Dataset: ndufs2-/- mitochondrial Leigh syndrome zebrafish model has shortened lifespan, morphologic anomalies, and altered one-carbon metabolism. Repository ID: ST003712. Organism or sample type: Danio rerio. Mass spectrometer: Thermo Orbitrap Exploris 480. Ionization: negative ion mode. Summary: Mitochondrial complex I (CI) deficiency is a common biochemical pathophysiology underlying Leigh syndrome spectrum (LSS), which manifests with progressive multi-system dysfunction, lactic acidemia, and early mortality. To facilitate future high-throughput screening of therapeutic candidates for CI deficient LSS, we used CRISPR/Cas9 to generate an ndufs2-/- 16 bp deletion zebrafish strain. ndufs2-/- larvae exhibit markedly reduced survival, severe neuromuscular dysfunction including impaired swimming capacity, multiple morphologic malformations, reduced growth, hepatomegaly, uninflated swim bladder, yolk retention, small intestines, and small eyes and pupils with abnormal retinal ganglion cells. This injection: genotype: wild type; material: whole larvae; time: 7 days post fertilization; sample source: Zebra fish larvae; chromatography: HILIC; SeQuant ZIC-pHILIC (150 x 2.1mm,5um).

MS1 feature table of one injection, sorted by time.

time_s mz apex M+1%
286 733.077 2.7e5 -
286 256.971 2.5e5 -
286 418.000 2.5e5 -
286 283.982 1.6e5 -
286 695.121 1.6e5 -
286 538.238 1.4e5 -
286 474.065 1.3e5 -
286 719.100 1.2e5 -
286 109.041 1.1e5 -
287 452.105 6.6e5 -
287 178.037 6.1e5 -
287 445.085 5.1e5 -
287 531.301 4.9e5 -
287 251.079 4.3e5 -
287 226.777 1.8e5 -
287 147.019 1.8e5 -
287 164.958 1.2e5 -
289 440.107 1.0e6 17
289 137.036 6.4e5 -
289 357.178 6.1e5 -
289 441.140 4.3e5 -
289 207.040 4.3e5 -
289 379.044 3.6e5 -
289 82.955 3.1e5 -
289 332.059 3.0e5 -
289 685.092 1.5e5 -
289 381.041 1.4e5 -
289 389.084 1.3e5 -
289 126.056 1.3e5 -
289 195.088 1.2e5 -
290 627.133 1.4e6 23
290 537.235 6.1e5 -
290 590.174 6.0e5 -
290 944.207 4.3e5 -
290 494.255 2.9e5 -
290 379.063 2.8e5 -
290 285.271 2.4e5 -
290 906.251 2.4e5 45
290 216.053 2.3e5 -
290 240.975 2.2e5 -
290 110.976 1.8e5 -
290 575.252 1.5e5 -
291 279.040 1.6e6 9
291 357.081 1.6e6 13
291 156.991 1.4e6 -
291 145.051 4.8e5 -
291 906.460 4.4e5 84
291 887.452 3.9e5 103
291 206.069 3.4e5 -
291 368.017 3.2e5 -
291 306.059 3.2e5 -
291 928.233 3.1e5 -
291 693.163 1.9e5 -
291 428.252 1.9e5 -
291 303.084 1.6e5 -
291 510.064 1.5e5 -
291 337.035 1.5e5 -
291 902.471 1.5e5 68
291 332.050 1.4e5 -
291 301.166 1.4e5 -
291 785.154 1.3e5 -
291 526.038 1.2e5 -
293 294.089 2.0e6 -
293 294.080 1.7e6 -
293 231.136 9.2e5 -
293 330.062 8.9e5 9
293 468.080 7.8e5 13
293 293.052 6.9e5 15
293 280.087 5.0e5 -
293 236.075 3.4e5 -
293 171.008 3.3e5 -
293 462.204 2.8e5 -
293 554.156 2.2e5 -
293 239.057 2.1e5 -
293 191.020 2.0e5 -
293 327.182 1.9e5 -
293 670.379 1.5e5 -
293 226.778 1.5e5 -
293 297.280 1.4e5 -
293 894.612 1.4e5 -
293 332.184 1.3e5 -
293 627.376 1.3e5 -
294 452.106 2.0e6 17
294 320.041 1.1e6 12
294 352.044 9.3e5 12
294 294.092 9.1e5 -
294 175.025 5.1e5 -
294 136.029 4.9e5 -
294 569.128 4.8e5 -
294 410.074 3.3e5 -
294 534.109 3.0e5 -
294 309.026 2.8e5 -
294 294.074 2.8e5 -
294 532.169 2.3e5 -
294 550.083 2.1e5 -
294 886.202 1.6e5 -
294 709.137 1.5e5 -
294 870.228 1.5e5 -
294 423.103 1.5e5 -
294 233.009 1.5e5 -
